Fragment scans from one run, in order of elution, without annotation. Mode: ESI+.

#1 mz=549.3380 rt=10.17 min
[121.0644] 0.079
[165.0891] 0.062
[179.0694] 0.058
[265.0671] 0.066
[307.0952] 0.145
[308.0997] 0.100
[313.2727] 0.119
[331.2204] 0.067
[546.3716] 0.095
[549.3391] 1.000

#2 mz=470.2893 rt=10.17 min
[138.0528] 0.136
[225.0768] 0.182
[313.2788] 0.113
[359.1342] 0.136
[371.2080] 0.112
[375.2776] 0.106
[376.2723] 0.113
[453.3286] 0.129
[468.2910] 0.103
[470.2917] 1.000

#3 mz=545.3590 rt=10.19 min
[121.0635] 0.513
[124.9974] 0.229
[165.0905] 0.158
[307.0940] 1.000
[308.0990] 0.214
[377.1922] 0.176
[433.1715] 0.169
[433.2354] 0.628
[434.2345] 0.333
[545.3577] 0.399

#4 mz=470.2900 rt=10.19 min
[188.0520] 0.131
[194.0770] 0.079
[292.1935] 0.102
[304.2559] 0.123
[338.6963] 0.083
[376.2790] 0.131
[422.2106] 0.108
[450.4002] 0.075
[468.2755] 0.084
[470.2901] 1.000

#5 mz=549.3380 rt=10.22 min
[121.0655] 0.088
[295.1925] 0.083
[307.0952] 0.108
[377.1932] 0.194
[437.2183] 0.121
[475.2489] 0.063
[503.2419] 0.102
[546.3668] 0.154
[547.3767] 0.097
[549.3384] 1.000

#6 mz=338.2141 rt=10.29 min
[123.1187] 0.087
[140.0161] 0.096
[152.0175] 0.234
[153.0225] 0.083
[154.0057] 0.084
[180.0459] 0.135
[302.1922] 0.084
[320.2049] 1.000
[321.2061] 0.197
[338.2131] 0.982

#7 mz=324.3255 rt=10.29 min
[143.1446] 0.085
[149.1339] 0.076
[212.0318] 0.085
[255.0946] 0.108
[265.2148] 0.079
[265.2498] 0.132
[267.2657] 0.082
[324.3239] 1.000

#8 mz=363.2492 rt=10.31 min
[91.0613] 0.227
[107.0823] 0.207
[165.9937] 0.327
[166.0291] 0.331
[192.0486] 0.319
[194.0275] 0.582
[262.2154] 0.375
[334.1814] 0.629
[361.2343] 0.319
[363.2491] 1.000

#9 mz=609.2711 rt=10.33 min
[419.2721] 0.230
[463.2159] 0.199
[464.2044] 0.148
[477.2317] 0.353
[478.2356] 0.151
[533.2563] 0.282
[550.2579] 0.540
[551.2628] 0.272
[607.2897] 0.682
[609.2718] 1.000

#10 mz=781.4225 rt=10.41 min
[313.2708] 0.091
[402.2058] 1.000
[403.2089] 0.253
[404.1942] 0.130
[405.3120] 0.083
[438.2575] 0.083
[715.4184] 0.080
[777.4445] 0.094
[779.5337] 0.099
[781.4306] 0.109

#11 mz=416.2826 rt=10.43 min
[111.1152] 0.099
[112.1229] 0.031
[144.0083] 0.029
[172.0420] 0.082
[227.2366] 0.139
[241.2524] 0.458
[242.2570] 0.108
[368.2279] 0.033
[414.2640] 0.032
[416.2830] 1.000

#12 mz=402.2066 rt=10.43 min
[107.9842] 0.059
[121.0203] 0.053
[134.0997] 0.091
[188.0522] 0.198
[219.0966] 0.066
[363.1595] 0.056
[366.2093] 0.064
[397.2102] 0.053
[400.1757] 0.045
[402.2087] 1.000

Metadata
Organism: Cyanobacteria
Mass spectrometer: maXis
Preparation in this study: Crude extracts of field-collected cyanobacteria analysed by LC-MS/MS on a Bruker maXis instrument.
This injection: method: maXis LC-MS/MS; material: field-collected marine cyanobacteria crude extract
Title: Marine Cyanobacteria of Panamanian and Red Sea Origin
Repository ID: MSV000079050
